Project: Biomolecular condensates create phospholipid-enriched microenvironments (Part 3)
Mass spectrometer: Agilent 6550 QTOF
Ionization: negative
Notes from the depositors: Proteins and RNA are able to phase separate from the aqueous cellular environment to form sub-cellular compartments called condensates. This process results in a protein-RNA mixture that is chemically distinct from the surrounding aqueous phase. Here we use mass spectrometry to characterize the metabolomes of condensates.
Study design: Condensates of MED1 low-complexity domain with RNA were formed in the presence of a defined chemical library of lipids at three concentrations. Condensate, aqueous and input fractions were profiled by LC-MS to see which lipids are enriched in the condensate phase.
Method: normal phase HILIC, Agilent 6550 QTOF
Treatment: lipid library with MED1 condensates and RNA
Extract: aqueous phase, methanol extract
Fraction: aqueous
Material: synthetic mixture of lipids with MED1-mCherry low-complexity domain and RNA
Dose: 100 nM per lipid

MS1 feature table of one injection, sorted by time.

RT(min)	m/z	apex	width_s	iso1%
2.83	165.019	2.3e4	15	-
2.86	72.993	3.1e4	59	-
2.91	242.977	3.8e4	6	-
2.91	244.989	2.1e4	6	-
2.93	535.059	4.0e4	8	-
2.93	480.056	3.3e4	13	-
2.95	158.939	2.4e4	16	-
3.04	130.993	3.0e4	47	-
3.08	335.037	2.9e4	8	-
3.08	325.180	2.6e4	37	-
3.08	223.134	2.3e4	17	-
3.11	100.004	2.7e4	26	-
3.13	342.007	3.3e4	74	-
3.14	389.014	3.4e4	52	-
3.14	335.047	3.2e4	16	-
3.23	316.042	2.9e4	58	-
3.24	195.993	3.4e4	8	-
3.31	168.988	3.2e4	36	-
3.31	227.202	2.7e4	31	-
3.36	332.174	2.8e4	45	-
3.39	118.993	3.4e4	156	-
3.39	187.072	2.5e4	4	-
3.41	215.059	4.0e4	8	-
3.49	251.071	3.2e4	8	-
3.51	335.043	3.9e4	28	-
3.57	149.046	3.0e4	7	-
3.69	293.176	3.6e4	9	-
3.69	289.538	2.7e4	8	-
3.72	167.002	2.9e4	12	-
3.72	130.945	2.5e4	10	-
3.76	191.056	3.0e4	5	-
3.87	213.007	2.8e4	28	-
3.97	445.073	3.0e4	17	-
4.05	114.934	3.0e4	13	-
4.09	72.993	2.6e4	10	-
4.09	158.106	2.6e4	11	-
4.17	293.175	3.9e4	18	-
4.17	194.990	3.0e4	42	-
4.22	170.083	2.7e4	25	-
4.22	241.108	2.6e4	22	-
